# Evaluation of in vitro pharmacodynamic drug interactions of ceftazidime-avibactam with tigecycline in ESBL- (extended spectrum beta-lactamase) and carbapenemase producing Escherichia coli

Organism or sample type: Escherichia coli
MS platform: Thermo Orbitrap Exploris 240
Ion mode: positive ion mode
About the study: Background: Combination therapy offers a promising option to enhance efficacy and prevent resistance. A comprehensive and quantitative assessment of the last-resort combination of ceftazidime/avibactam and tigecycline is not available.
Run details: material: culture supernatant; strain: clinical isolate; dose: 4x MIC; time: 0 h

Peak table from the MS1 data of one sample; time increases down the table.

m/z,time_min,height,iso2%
73.0776,6.68,7.2e5,-
445.2652,6.68,7.0e5,-
340.1839,6.68,5.7e5,-
523.2753,6.68,5.7e5,-
318.2018,6.70,4.7e6,-
300.2026,6.70,3.7e6,-
429.2703,6.70,1.6e6,-
383.2397,6.70,1.2e6,-
118.0897,6.70,1.0e6,-
475.2214,6.70,8.6e5,-
118.0835,6.71,2.7e6,-
553.3335,6.71,2.2e6,-
178.0860,6.71,1.2e6,-
118.1032,6.71,1.1e6,-
600.3341,6.71,8.8e5,-
683.3708,6.71,7.4e5,-
401.1238,6.71,6.0e5,-
344.1447,6.73,4.5e6,-
181.0969,6.73,1.2e6,-
366.1266,6.73,9.1e5,-
484.2870,6.74,2.9e6,-
459.2078,6.74,2.5e6,-
305.1128,6.74,1.5e6,-
483.1689,6.74,6.7e5,-
116.0526,6.76,2.0e6,-
344.1813,6.76,7.2e5,-
198.1234,6.77,4.5e6,-
513.2660,6.77,6.5e5,-
431.2495,6.79,9.8e5,-
260.1601,6.80,4.0e6,-
200.1140,6.80,2.7e6,-
275.2073,6.80,2.5e6,-
376.1897,6.80,2.0e6,-
399.1082,6.80,1.6e6,-
514.1712,6.80,1.5e6,-
375.2235,6.80,1.4e6,-
282.1420,6.80,1.3e6,-
68.0493,6.80,8.0e5,-
131.0813,6.80,6.9e5,-
292.1652,6.82,5.8e6,-
228.1452,6.82,5.1e6,-
461.2599,6.82,5.0e6,-
519.2527,6.82,3.7e6,-
330.2019,6.82,3.6e6,-
516.2178,6.82,1.9e6,-
401.1549,6.82,1.7e6,-
535.2267,6.82,1.7e6,-
171.1126,6.82,1.2e6,-
199.1438,6.82,1.0e6,-
352.1840,6.82,9.5e5,-
298.1159,6.82,9.0e5,-
483.2419,6.82,7.9e5,-
373.2804,6.82,7.2e5,-
255.1312,6.82,6.3e5,-
274.1758,6.84,5.9e6,-
117.0673,6.84,5.1e6,-
116.0871,6.84,3.9e6,-
211.1051,6.84,8.1e5,-
71.0620,6.84,7.4e5,-
555.3128,6.84,7.4e5,-
313.1325,6.84,7.0e5,-
350.1738,6.84,7.0e5,-
171.1490,6.84,6.4e5,-
144.1017,6.84,6.0e5,-
116.0665,6.85,4.6e6,-
116.0873,6.85,4.2e6,-
116.0648,6.85,2.4e6,-
381.1529,6.85,1.6e6,-
296.1576,6.85,1.2e6,-
223.1074,6.85,1.2e6,-
339.1657,6.85,7.5e5,-
116.0736,6.87,4.8e6,-
286.2121,6.87,4.0e6,-
116.0658,6.87,3.2e6,-
365.1790,6.87,3.0e6,-
228.4158,6.87,1.1e6,-
412.1896,6.87,1.1e6,-
570.3238,6.87,8.4e5,-
417.2336,6.87,7.6e5,-
303.1310,6.87,7.1e5,-
398.1682,6.88,5.0e6,8
116.0530,6.88,4.6e6,-
182.0809,6.88,9.3e5,-
724.3836,6.88,8.3e5,-
623.3391,6.88,8.1e5,-
148.0602,6.88,6.5e5,-
561.2908,6.88,6.5e5,-
640.3541,6.90,6.3e6,-
741.3992,6.90,5.4e6,-
318.1443,6.90,5.3e6,-
213.1595,6.90,4.5e6,-
702.4017,6.90,4.0e6,-
572.3281,6.90,3.7e6,-
475.2756,6.90,3.1e6,-
185.1646,6.90,1.9e6,-
361.2093,6.90,1.1e6,-
783.4114,6.90,1.1e6,-
746.4279,6.90,9.1e5,-
677.3490,6.90,9.0e5,-
757.3731,6.90,7.5e5,-
247.1285,6.90,7.4e5,-
645.4168,6.90,6.8e5,-
675.3907,6.90,6.5e5,-
261.1440,6.90,6.4e5,-
121.0871,6.91,6.9e6,-
458.1916,6.91,3.3e6,-
143.1176,6.91,2.6e6,-
228.4179,6.91,1.1e6,-
517.2968,6.91,1.1e6,-
86.0948,6.91,8.8e5,-
638.3401,6.91,8.2e5,-
142.0860,6.91,7.1e5,-
400.2547,6.91,5.7e5,-
717.4016,6.93,6.2e6,-
312.1661,6.93,1.3e6,-
592.3539,6.93,1.2e6,-
412.2185,6.93,6.7e5,-
116.0878,6.94,3.7e6,-
116.0544,6.94,3.0e6,-
739.3835,6.94,1.2e6,-
700.3863,6.94,1.2e6,-
74.0784,6.94,9.7e5,-
737.3671,6.94,8.4e5,-
304.1863,6.94,6.5e5,-
380.1787,6.96,5.5e6,-
715.3855,6.96,5.1e6,-
116.0534,6.96,3.0e6,-
570.3118,6.96,2.0e6,-
409.2053,6.96,1.8e6,-
396.1524,6.96,1.6e6,-
515.2813,6.96,1.4e6,-
636.3262,6.96,1.4e6,-
271.1285,6.96,1.4e6,-
744.4121,6.96,1.4e6,-
399.2345,6.96,1.1e6,-
116.0808,6.96,7.0e5,-
255.1312,6.96,6.9e5,-
425.1790,6.96,6.6e5,-
359.1938,6.96,5.8e5,-
346.1968,6.98,3.2e6,-
503.2704,6.98,1.0e6,-
301.1188,6.98,5.7e5,-
187.1075,6.99,3.2e6,-
240.1339,6.99,1.7e6,-
366.1766,7.01,2.0e6,-
275.1233,7.01,1.8e6,-
116.0881,7.01,1.4e6,-
442.1966,7.01,1.3e6,-
451.2181,7.01,1.2e6,-
513.2368,7.01,8.9e5,-
507.2441,7.02,1.6e6,-
440.2133,7.02,6.4e5,-
237.0866,7.04,5.8e6,-
400.2186,7.04,1.6e6,-
431.2494,7.04,8.3e5,-
146.0598,7.04,6.0e5,-
495.2443,7.05,2.3e6,-
195.0874,7.05,1.8e6,-
491.2525,7.05,1.1e6,-
177.1019,7.05,7.0e5,-
402.2130,7.07,1.9e6,-
378.1689,7.08,4.4e6,-
281.1603,7.08,2.5e6,-
246.1445,7.08,1.3e6,-
267.1336,7.08,1.2e6,-
509.2600,7.08,1.2e6,-
599.3388,7.08,1.2e6,-
443.2608,7.08,6.5e5,-
100.0755,7.10,1.2e6,-
104.0527,7.11,2.6e6,-
383.2003,7.11,8.1e5,-
173.0918,7.13,1.4e6,-
302.1819,7.13,1.0e6,-
217.1180,7.13,1.0e6,-
477.2368,7.13,9.8e5,-
470.2602,7.13,8.8e5,-
339.1659,7.13,8.6e5,-
459.2555,7.13,6.6e5,-
353.1816,7.13,6.5e5,-
417.1797,7.13,6.2e5,-
310.1758,7.13,5.8e5,-
347.1920,7.13,5.8e5,-
272.1965,7.15,6.2e6,-
496.2870,7.15,2.2e6,-
357.2128,7.15,1.4e6,-
566.2923,7.15,9.1e5,-
399.2345,7.16,6.9e6,-
358.1604,7.16,1.9e6,-
371.2284,7.16,1.7e6,-
230.0920,7.16,1.1e6,-
489.2548,7.16,1.0e6,-
653.3493,7.16,6.0e5,-
313.1212,7.18,2.0e6,-
463.2155,7.18,1.4e6,-
356.1448,7.18,8.0e5,-
394.1968,7.18,5.7e5,-
171.1125,7.19,1.3e6,-
143.1176,7.21,3.9e6,-
523.2388,7.21,1.7e6,-
132.0653,7.21,8.7e5,-
